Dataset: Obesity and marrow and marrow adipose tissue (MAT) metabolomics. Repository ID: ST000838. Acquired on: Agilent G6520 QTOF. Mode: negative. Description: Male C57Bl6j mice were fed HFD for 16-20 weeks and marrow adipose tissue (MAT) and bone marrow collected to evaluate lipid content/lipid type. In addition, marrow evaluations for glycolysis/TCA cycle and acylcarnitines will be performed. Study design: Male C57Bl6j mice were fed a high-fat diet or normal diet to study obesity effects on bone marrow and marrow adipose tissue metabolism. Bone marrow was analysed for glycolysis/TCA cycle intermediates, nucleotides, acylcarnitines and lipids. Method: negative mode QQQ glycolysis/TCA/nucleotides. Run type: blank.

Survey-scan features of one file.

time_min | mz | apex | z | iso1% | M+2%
19.03 | 636.361 | 3.8e2 | - | - | -
19.03 | 401.196 | 3.5e2 | - | - | -
19.05 | 637.341 | 5.6e2 | - | - | -
19.05 | 282.253 | 4.7e2 | - | - | -
19.05 | 187.099 | 3.9e2 | - | - | -
19.07 | 527.273 | 4.9e2 | - | - | -
19.07 | 297.823 | 4.8e2 | - | - | -
19.07 | 248.046 | 4.2e2 | - | - | -
19.07 | 401.203 | 4.2e2 | - | - | -
19.07 | 250.934 | 4.1e2 | - | - | -
19.07 | 368.882 | 4.0e2 | - | - | -
19.07 | 476.840 | 3.8e2 | - | - | -
19.08 | 191.022 | 6.3e2 | - | - | -
19.08 | 449.291 | 5.7e2 | - | - | -
19.08 | 456.835 | 3.2e2 | - | - | -
19.10 | 531.306 | 5.6e2 | - | - | -
19.10 | 395.869 | 5.3e2 | - | - | -
19.12 | 367.888 | 6.8e2 | - | - | -
19.12 | 418.227 | 5.5e2 | - | - | -
19.12 | 673.343 | 4.3e2 | - | - | -
19.13 | 444.866 | 5.2e2 | - | - | -
19.13 | 211.932 | 4.6e2 | - | - | -
19.13 | 326.019 | 4.5e2 | - | - | -
19.13 | 697.343 | 4.4e2 | - | - | -
19.15 | 403.001 | 5.6e2 | - | - | -
19.15 | 430.838 | 5.6e2 | - | - | -
19.15 | 260.918 | 5.2e2 | - | - | -
19.17 | 252.926 | 6.4e2 | - | - | -
19.17 | 435.285 | 4.0e2 | - | - | -
19.18 | 390.253 | 5.4e2 | - | - | -
19.18 | 486.264 | 5.1e2 | - | - | -
19.18 | 388.131 | 4.7e2 | - | - | -
19.18 | 329.093 | 4.0e2 | - | - | -
19.20 | 398.869 | 4.2e2 | - | - | -
19.22 | 211.935 | 5.2e2 | - | - | -
19.22 | 544.303 | 3.5e2 | - | - | -
19.23 | 412.827 | 7.1e2 | - | - | -
19.23 | 445.242 | 5.1e2 | - | - | -
19.23 | 419.221 | 4.8e2 | - | - | -
19.23 | 516.297 | 4.0e2 | - | - | -
19.25 | 212.929 | 5.9e2 | - | - | -
19.25 | 661.380 | 4.1e2 | - | - | -
19.25 | 303.237 | 4.1e2 | - | - | -
19.25 | 673.343 | 4.0e2 | - | - | -
19.26 | 546.313 | 5.0e2 | - | - | -
19.28 | 637.346 | 6.0e2 | - | - | -
19.28 | 447.274 | 5.9e2 | - | - | -
19.28 | 506.295 | 5.9e2 | - | - | -
19.28 | 402.993 | 4.9e2 | - | - | -
19.28 | 502.266 | 4.7e2 | - | - | -
19.28 | 518.288 | 3.6e2 | - | - | -
19.30 | 257.929 | 7.9e2 | - | - | -
19.30 | 119.035 | 7.4e2 | - | - | -
19.30 | 329.025 | 3.7e2 | - | - | -
19.31 | 303.231 | 5.4e2 | - | - | -
19.31 | 255.825 | 4.0e2 | - | - | -
19.31 | 195.906 | 3.6e2 | - | - | -
19.31 | 527.283 | 3.5e2 | - | - | -
19.33 | 430.840 | 7.3e2 | - | - | -
19.33 | 408.283 | 4.8e2 | - | - | -
19.33 | 116.929 | 4.3e2 | - | - | -
19.33 | 681.343 | 4.0e2 | - | - | -
19.35 | 274.053 | 7.3e2 | - | - | -
19.35 | 485.269 | 6.4e2 | - | - | -
19.35 | 474.255 | 4.8e2 | - | - | -
19.35 | 177.042 | 4.3e2 | - | - | -
19.36 | 136.893 | 8.2e2 | - | - | -
19.36 | 348.877 | 7.4e2 | - | - | -
19.36 | 313.906 | 6.8e2 | - | - | -
19.36 | 253.022 | 5.6e2 | - | - | -
19.36 | 362.050 | 5.3e2 | - | - | -
19.36 | 274.884 | 4.3e2 | - | - | -
19.38 | 314.904 | 7.5e2 | - | - | -
19.38 | 176.045 | 7.4e2 | - | - | -
19.38 | 419.213 | 6.2e2 | - | - | -
19.38 | 168.992 | 6.0e2 | - | - | -
19.38 | 289.095 | 5.6e2 | - | - | -
19.38 | 534.808 | 4.8e2 | - | - | -
19.38 | 502.278 | 4.8e2 | - | - | -
19.38 | 444.869 | 4.8e2 | - | - | -
19.38 | 727.359 | 3.6e2 | - | - | -
19.40 | 372.868 | 7.8e2 | - | - | -
19.40 | 449.294 | 6.0e2 | - | - | -
19.40 | 390.255 | 4.7e2 | - | - | -
19.40 | 636.365 | 4.3e2 | - | - | -
19.40 | 605.345 | 3.7e2 | - | - | -
19.41 | 371.871 | 8.2e2 | - | - | -
19.41 | 297.824 | 3.7e2 | - | - | -
19.41 | 332.142 | 3.6e2 | - | - | -
19.43 | 446.242 | 5.9e2 | - | - | -
19.43 | 545.299 | 5.1e2 | - | - | -
19.43 | 341.033 | 4.2e2 | - | - | -
19.45 | 490.280 | 8.3e2 | - | - | -
19.45 | 517.284 | 7.5e2 | - | - | -
19.45 | 316.063 | 6.1e2 | - | - | -
19.45 | 130.088 | 5.8e2 | - | - | -
19.46 | 390.259 | 5.2e2 | - | - | -
19.46 | 350.863 | 4.6e2 | - | - | -
19.46 | 581.354 | 3.7e2 | - | - | -
19.48 | 491.267 | 7.9e2 | - | - | -
19.48 | 673.340 | 6.0e2 | - | - | -
19.48 | 416.268 | 3.8e2 | - | - | -
19.50 | 671.336 | 6.9e2 | - | - | -
19.50 | 253.219 | 6.3e2 | - | - | -
19.50 | 474.259 | 4.8e2 | - | - | -
19.50 | 475.274 | 4.4e2 | - | - | -
19.50 | 280.236 | 3.2e2 | - | - | -
19.51 | 637.334 | 4.8e2 | - | - | -
19.51 | 435.283 | 4.1e2 | - | - | -
19.51 | 534.813 | 4.1e2 | - | - | -
19.51 | 403.003 | 3.8e2 | - | - | -
19.51 | 354.858 | 3.5e2 | - | - | -
19.51 | 401.204 | 3.4e2 | - | - | -
19.53 | 329.036 | 7.6e2 | - | - | -
19.53 | 446.237 | 4.9e2 | - | - | -
19.53 | 252.930 | 4.0e2 | - | - | -
19.53 | 269.247 | 3.3e2 | - | - | -
19.55 | 477.266 | 7.0e2 | - | - | -
19.55 | 335.048 | 4.6e2 | - | - | -
19.56 | 517.276 | 7.2e2 | - | - | -
19.56 | 499.283 | 6.4e2 | - | - | -
19.56 | 460.235 | 4.5e2 | - | - | -
19.56 | 502.268 | 4.4e2 | - | - | -
19.56 | 527.287 | 4.0e2 | - | - | -
19.58 | 418.229 | 7.4e2 | - | - | -
19.58 | 233.061 | 7.4e2 | - | - | -
19.58 | 261.060 | 3.4e2 | - | - | -
19.58 | 112.050 | 3.4e2 | - | - | -
19.60 | 430.837 | 7.6e2 | - | - | -
19.60 | 516.285 | 4.2e2 | - | - | -
19.61 | 581.344 | 3.6e2 | - | - | -
19.63 | 346.882 | 7.9e2 | - | - | -
19.63 | 397.868 | 6.9e2 | - | - | -
19.63 | 472.247 | 6.6e2 | - | - | -
19.63 | 348.880 | 6.3e2 | - | - | -
19.63 | 398.862 | 6.2e2 | - | - | -
19.63 | 106.041 | 5.6e2 | - | - | -
19.63 | 699.355 | 4.1e2 | - | - | -
19.63 | 332.918 | 3.8e2 | - | - | -
19.63 | 617.344 | 3.6e2 | - | - | -
19.63 | 288.067 | 3.5e2 | - | - | -
19.65 | 447.271 | 5.4e2 | - | - | -
19.66 | 515.287 | 7.8e2 | - | - | -
19.66 | 534.811 | 7.4e2 | - | - | -
19.66 | 168.989 | 7.2e2 | - | - | -
19.66 | 486.256 | 6.7e2 | - | - | -
19.66 | 235.923 | 6.3e2 | - | - | -
19.66 | 211.932 | 5.9e2 | - | - | -
19.66 | 579.328 | 5.4e2 | - | - | -
19.66 | 727.362 | 4.6e2 | - | - | -
19.66 | 500.274 | 4.1e2 | - | - | -
19.68 | 348.875 | 8.0e2 | - | - | -
19.68 | 473.270 | 7.4e2 | - | - | -
19.68 | 313.061 | 7.0e2 | - | - | -
19.68 | 445.244 | 4.9e2 | - | - | -
19.68 | 490.804 | 4.6e2 | - | - | -
19.68 | 506.308 | 4.5e2 | - | - | -
19.70 | 474.845 | 7.8e2 | - | - | -
19.70 | 337.900 | 7.4e2 | - | - | -
19.70 | 274.057 | 6.6e2 | - | - | -
19.70 | 173.077 | 4.4e2 | - | - | -
19.70 | 424.856 | 4.0e2 | - | - | -
19.71 | 408.281 | 7.0e2 | - | - | -
19.71 | 212.932 | 5.9e2 | - | - | -
19.71 | 317.096 | 4.8e2 | - | - | -
19.71 | 544.305 | 4.6e2 | - | - | -
19.73 | 514.295 | 5.2e2 | - | - | -
19.73 | 546.313 | 4.8e2 | - | - | -
19.73 | 673.346 | 4.6e2 | - | - | -
19.73 | 516.299 | 4.2e2 | - | - | -
19.75 | 477.270 | 6.8e2 | - | - | -
19.75 | 259.924 | 6.8e2 | - | - | -
19.75 | 372.135 | 3.7e2 | - | - | -
19.76 | 338.897 | 7.6e2 | - | - | -
19.76 | 419.221 | 5.4e2 | - | - | -
19.76 | 129.042 | 3.6e2 | - | - | -
19.78 | 306.079 | 5.9e2 | - | - | -
19.78 | 189.038 | 5.0e2 | - | - | -
19.78 | 316.065 | 5.0e2 | - | - | -
19.78 | 471.257 | 4.2e2 | - | - | -
19.78 | 354.859 | 3.4e2 | - | - | -
19.80 | 274.053 | 8.4e2 | - | - | -
19.80 | 499.283 | 7.8e2 | - | - | -
19.80 | 199.804 | 7.0e2 | - | - | -
19.80 | 282.252 | 6.4e2 | - | - | -
19.80 | 248.047 | 5.2e2 | - | - | -
19.80 | 332.141 | 3.6e2 | - | - | -
19.80 | 331.098 | 3.5e2 | - | - | -
19.81 | 253.023 | 6.0e2 | - | - | -
19.81 | 449.290 | 5.7e2 | - | - | -
19.81 | 347.081 | 5.0e2 | - | - | -
19.81 | 174.061 | 4.5e2 | - | - | -
19.81 | 358.159 | 3.9e2 | - | - | -
19.83 | 198.958 | 8.2e2 | - | - | -
19.83 | 527.278 | 3.8e2 | - | - | -
19.83 | 681.356 | 3.8e2 | - | - | -
19.83 | 173.074 | 3.7e2 | - | - | -
19.83 | 416.275 | 3.7e2 | - | - | -
19.83 | 404.991 | 3.4e2 | - | - | -
19.83 | 269.247 | 3.4e2 | - | - | -
19.85 | 491.277 | 6.0e2 | - | - | -
19.85 | 155.949 | 4.2e2 | - | - | -
19.85 | 605.348 | 3.5e2 | - | - | -
19.86 | 257.928 | 7.7e2 | - | - | -
19.86 | 637.337 | 5.6e2 | - | - | -
19.86 | 214.914 | 5.5e2 | - | - | -
19.86 | 130.993 | 5.1e2 | - | - | -
19.86 | 288.066 | 4.9e2 | - | - | -
19.86 | 490.807 | 3.3e2 | - | - | -
19.88 | 458.225 | 4.7e2 | - | - | -
19.88 | 475.270 | 4.5e2 | - | - | -
19.88 | 347.090 | 4.4e2 | - | - | -
19.88 | 353.857 | 4.2e2 | - | - | -
19.89 | 250.982 | 7.3e2 | - | - | -
19.89 | 253.020 | 7.0e2 | - | - | -
19.89 | 297.822 | 3.9e2 | - | - | -
19.89 | 404.999 | 3.2e2 | - | - | -
19.91 | 270.904 | 8.0e2 | - | - | -
19.91 | 671.332 | 5.2e2 | - | - | -
19.93 | 326.022 | 6.1e2 | - | - | -
19.93 | 519.283 | 3.8e2 | - | - | -
19.94 | 419.213 | 6.0e2 | - | - | -
19.94 | 401.203 | 4.8e2 | - | - | -
19.94 | 380.907 | 4.2e2 | - | - | -
19.96 | 337.902 | 7.6e2 | - | - | -
19.96 | 485.267 | 6.9e2 | - | - | -
19.96 | 306.075 | 6.8e2 | - | - | -
19.96 | 326.027 | 5.5e2 | - | - | -
19.96 | 663.343 | 5.4e2 | - | - | -
19.96 | 368.883 | 5.1e2 | - | - | -
19.96 | 260.920 | 4.5e2 | - | - | -
19.96 | 435.284 | 4.4e2 | - | - | -
19.96 | 546.310 | 4.2e2 | - | - | -
19.96 | 398.867 | 3.9e2 | - | - | -
19.98 | 249.112 | 7.8e2 | - | - | -
19.98 | 309.102 | 7.7e2 | - | - | -
19.98 | 531.302 | 6.4e2 | - | - | -
19.99 | 233.061 | 7.2e2 | - | - | -
19.99 | 253.220 | 7.1e2 | - | - | -
19.99 | 227.202 | 6.1e2 | - | - | -
19.99 | 444.867 | 5.1e2 | - | - | -
19.99 | 329.090 | 4.5e2 | - | - | -
20.01 | 297.824 | 5.4e2 | - | - | -
20.01 | 156.946 | 4.7e2 | - | - | -
20.01 | 544.303 | 4.0e2 | - | - | -
20.03 | 330.919 | 7.2e2 | - | - | -
20.03 | 313.058 | 5.8e2 | - | - | -
20.03 | 331.102 | 5.2e2 | - | - | -
20.04 | 276.050 | 5.1e2 | - | - | -
20.04 | 288.068 | 3.9e2 | - | - | -
20.04 | 341.037 | 3.8e2 | - | - | -
20.06 | 472.253 | 7.9e2 | - | - | -
20.06 | 517.284 | 7.7e2 | - | - | -
20.06 | 402.997 | 6.3e2 | - | - | -
20.06 | 331.098 | 3.8e2 | - | - | -
20.06 | 304.061 | 3.6e2 | - | - | -
20.08 | 194.912 | 5.9e2 | - | - | -
20.08 | 663.352 | 5.7e2 | - | - | -
20.08 | 528.306 | 3.6e2 | - | - | -
20.09 | 517.278 | 7.0e2 | - | - | -
20.09 | 303.236 | 6.2e2 | - | - | -
20.09 | 272.886 | 4.9e2 | - | - | -
20.09 | 235.927 | 3.6e2 | - | - | -
20.09 | 299.819 | 3.5e2 | - | - | -
20.09 | 639.314 | 3.2e2 | - | - | -
20.09 | 636.360 | 3.2e2 | - | - | -
20.11 | 671.337 | 5.7e2 | - | - | -
20.13 | 527.284 | 4.9e2 | - | - | -
20.13 | 471.262 | 3.9e2 | - | - | -
20.13 | 727.361 | 3.9e2 | - | - | -
20.14 | 397.868 | 6.8e2 | - | - | -
20.14 | 130.087 | 5.1e2 | - | - | -
20.14 | 398.861 | 5.0e2 | - | - | -
20.14 | 313.912 | 4.8e2 | - | - | -
20.14 | 347.087 | 4.6e2 | - | - | -
20.14 | 311.168 | 3.3e2 | - | - | -
20.16 | 136.936 | 7.3e2 | - | - | -
20.16 | 395.869 | 5.8e2 | - | - | -
20.16 | 447.277 | 5.5e2 | - | - | -
20.16 | 260.922 | 5.3e2 | - | - | -
20.16 | 390.253 | 4.2e2 | - | - | -
20.16 | 490.800 | 3.8e2 | - | - | -
20.18 | 637.336 | 6.4e2 | - | - | -
20.18 | 434.299 | 6.0e2 | - | - | -
20.18 | 255.822 | 4.5e2 | - | - | -
20.18 | 269.247 | 4.1e2 | - | - | -
20.19 | 338.900 | 6.0e2 | - | - | -
20.19 | 194.906 | 6.0e2 | - | - | -
20.19 | 408.283 | 5.0e2 | - | - | -
20.19 | 276.934 | 4.9e2 | - | - | -
20.19 | 500.267 | 4.5e2 | - | - | -
20.19 | 421.217 | 4.4e2 | - | - | -
20.19 | 511.284 | 4.0e2 | - | - | -
20.21 | 435.281 | 5.9e2 | - | - | -
20.21 | 416.269 | 4.6e2 | - | - | -
20.24 | 460.241 | 4.3e2 | - | - | -
20.24 | 250.977 | 3.8e2 | - | - | -
20.26 | 339.038 | 7.9e2 | - | - | -
20.26 | 430.837 | 7.0e2 | - | - | -
20.26 | 313.907 | 7.0e2 | - | - | -
20.26 | 397.864 | 7.0e2 | - | - | -
20.26 | 449.293 | 6.7e2 | - | - | -
20.26 | 532.310 | 6.5e2 | - | - | -
20.26 | 485.269 | 6.0e2 | - | - | -
20.26 | 316.062 | 4.3e2 | - | - | -
20.26 | 450.308 | 4.3e2 | - | - | -
20.26 | 331.105 | 3.7e2 | - | - | -
20.28 | 477.269 | 6.2e2 | - | - | -
20.28 | 259.922 | 6.2e2 | - | - | -
20.28 | 119.034 | 6.1e2 | - | - | -
20.28 | 368.888 | 4.8e2 | - | - | -
20.28 | 388.130 | 4.5e2 | - | - | -
20.28 | 212.927 | 3.9e2 | - | - | -
20.29 | 270.900 | 7.7e2 | - | - | -
20.29 | 253.022 | 6.0e2 | - | - | -
20.29 | 475.280 | 5.2e2 | - | - | -
20.29 | 514.298 | 4.9e2 | - | - | -
20.31 | 335.900 | 7.7e2 | - | - | -
20.31 | 412.823 | 7.6e2 | - | - | -
20.31 | 546.316 | 6.7e2 | - | - | -
20.31 | 274.056 | 6.2e2 | - | - | -
20.31 | 338.895 | 5.7e2 | - | - | -
20.31 | 456.833 | 5.1e2 | - | - | -
20.31 | 420.229 | 4.8e2 | - | - | -
20.33 | 282.252 | 5.9e2 | - | - | -
20.33 | 516.288 | 4.3e2 | - | - | -
20.33 | 605.344 | 4.3e2 | - | - | -
20.33 | 276.930 | 3.9e2 | - | - | -
20.33 | 591.332 | 3.6e2 | - | - | -
20.36 | 375.178 | 5.1e2 | - | - | -
20.36 | 332.916 | 4.8e2 | - | - | -
20.36 | 681.351 | 3.6e2 | - | - | -
20.38 | 425.096 | 5.9e2 | - | - | -
20.38 | 697.348 | 4.6e2 | - | - | -
20.39 | 250.975 | 4.5e2 | - | - | -
20.41 | 410.084 | 6.4e2 | - | - | -
20.41 | 87.009 | 5.3e2 | - | - | -
20.41 | 447.269 | 4.7e2 | - | - | -
20.41 | 435.289 | 4.1e2 | - | - | -
20.43 | 130.995 | 5.5e2 | - | - | -
20.43 | 390.251 | 4.0e2 | - | - | -
20.43 | 528.931 | 3.8e2 | - | - | -
20.44 | 499.279 | 5.7e2 | - | - | -
20.44 | 419.217 | 5.1e2 | - | - | -
20.44 | 371.869 | 3.9e2 | - | - | -
20.46 | 112.050 | 5.4e2 | - | - | -
20.46 | 313.911 | 5.1e2 | - | - | -
20.46 | 475.289 | 4.1e2 | - | - | -
20.48 | 197.040 | 8.1e2 | - | - | -
20.48 | 303.232 | 4.5e2 | - | - | -
20.48 | 444.865 | 3.9e2 | - | - | -
20.49 | 348.874 | 8.0e2 | - | - | -
20.49 | 290.908 | 7.6e2 | - | - | -
20.49 | 85.030 | 6.4e2 | - | - | -
20.49 | 401.196 | 4.1e2 | - | - | -
20.49 | 458.219 | 3.4e2 | - | - | -
20.51 | 130.088 | 5.3e2 | - | - | -
20.51 | 276.935 | 4.8e2 | - | - | -
20.51 | 546.310 | 3.7e2 | - | - | -
20.52 | 345.095 | 5.7e2 | - | - | -
20.52 | 152.985 | 3.9e2 | - | - | -
20.52 | 212.930 | 3.5e2 | - | - | -
20.54 | 309.106 | 6.3e2 | - | - | -
20.54 | 297.824 | 5.5e2 | - | - | -
20.56 | 464.268 | 7.7e2 | - | - | -
20.56 | 198.958 | 7.6e2 | - | - | -
20.56 | 339.035 | 7.3e2 | - | - | -
20.56 | 313.059 | 3.2e2 | - | - | -
20.57 | 485.271 | 7.9e2 | - | - | -
20.57 | 435.280 | 4.1e2 | - | - | -
20.59 | 371.866 | 7.3e2 | - | - | -
20.59 | 402.999 | 6.2e2 | - | - | -
20.61 | 517.282 | 7.0e2 | - | - | -
20.61 | 155.947 | 6.3e2 | - | - | -
20.62 | 348.876 | 7.9e2 | - | - | -
20.62 | 233.058 | 5.6e2 | - | - | -
20.62 | 671.331 | 4.4e2 | - | - | -
20.64 | 491.269 | 8.2e2 | - | - | -
20.64 | 485.264 | 5.7e2 | - | - | -
20.64 | 194.906 | 5.5e2 | - | - | -
20.64 | 444.869 | 4.6e2 | - | - | -
20.64 | 147.032 | 3.4e2 | - | - | -
20.64 | 591.335 | 3.2e2 | - | - | -
20.66 | 270.900 | 6.3e2 | - | - | -
20.66 | 490.805 | 5.3e2 | - | - | -
20.66 | 289.096 | 4.5e2 | - | - | -
20.66 | 661.373 | 4.1e2 | - | - | -
20.67 | 338.896 | 7.7e2 | - | - | -
20.67 | 579.331 | 4.7e2 | - | - | -
20.69 | 477.262 | 6.4e2 | - | - | -
20.69 | 502.270 | 6.3e2 | - | - | -
20.69 | 637.334 | 6.0e2 | - | - | -
20.69 | 511.288 | 3.6e2 | - | - | -
20.71 | 290.911 | 7.6e2 | - | - | -
20.71 | 274.054 | 7.5e2 | - | - | -
20.71 | 434.298 | 6.4e2 | - | - | -
20.71 | 176.044 | 5.7e2 | - | - | -
20.71 | 211.931 | 5.5e2 | - | - | -
20.72 | 398.863 | 6.0e2 | - | - | -
20.72 | 419.215 | 5.8e2 | - | - | -
